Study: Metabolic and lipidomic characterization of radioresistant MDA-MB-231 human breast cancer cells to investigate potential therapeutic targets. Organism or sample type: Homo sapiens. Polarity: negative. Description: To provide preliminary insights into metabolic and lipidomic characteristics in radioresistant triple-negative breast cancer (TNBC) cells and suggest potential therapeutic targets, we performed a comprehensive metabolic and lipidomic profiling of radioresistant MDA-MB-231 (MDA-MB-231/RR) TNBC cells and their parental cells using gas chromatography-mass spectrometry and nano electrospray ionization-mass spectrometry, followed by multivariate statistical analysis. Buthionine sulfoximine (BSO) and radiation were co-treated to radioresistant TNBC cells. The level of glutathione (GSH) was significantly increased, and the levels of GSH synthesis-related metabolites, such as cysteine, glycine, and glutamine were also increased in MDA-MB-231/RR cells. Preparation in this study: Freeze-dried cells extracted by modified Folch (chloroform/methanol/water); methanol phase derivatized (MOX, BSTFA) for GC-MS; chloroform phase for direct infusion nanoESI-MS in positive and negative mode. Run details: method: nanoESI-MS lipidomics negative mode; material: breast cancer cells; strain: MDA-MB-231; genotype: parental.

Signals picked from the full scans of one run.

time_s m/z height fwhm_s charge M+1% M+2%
68 577.2 3.6e3 3 - - -
68 642.0 3.3e3 1 - - -
68 629.8 2.3e3 1 - - -
68 611.9 5.9e3 7 - - -
68 509.7 4.2e3 1 - - -
68 602.1 2.5e3 2 - - -
68 579.9 3.1e3 2 - - -
68 630.2 3.1e3 1 - - -
68 582.2 5.7e3 1 - - -
68 511.1 5.5e3 6 1 32 -
68 560.4 5.1e3 1 - - -
68 588.6 4.6e3 1 - - -
68 508.4 4.1e3 3 - - -
68 556.2 3.5e3 4 - - -
68 590.5 3.1e3 1 - - -
68 484.3 2.8e3 1 - - -
68 508.1 2.7e3 6 - - -
68 611.2 6.2e3 3 - - -
68 539.1 5.9e3 10 - - -
68 747.6 5.8e3 3 1 56 -
68 783.5 4.5e3 3 - - -
68 567.4 4.5e3 2 - - -
68 607.5 4.3e3 2 - - -
68 591.1 3.9e3 2 - - -
68 614.0 3.5e3 1 - - -
68 548.9 2.4e3 2 - - -
69 615.7 4.4e3 1 - - -
69 810.9 4.4e3 3 - - -
69 888.6 4.2e3 1 1 79 -
69 805.3 4.0e3 2 - - -
69 1086.3 3.8e3 4 1 84 -
69 830.9 3.6e3 4 - - -
69 1062.2 3.4e3 1 - - -
69 1038.0 3.4e3 3 - - -
69 773.5 3.3e3 2 1 69 -
69 1041.3 3.3e3 5 - - -
69 533.9 3.2e3 5 - - -
69 599.8 3.0e3 2 - - -
69 1057.3 2.9e3 1 - - -
69 913.6 2.8e3 1 - - -
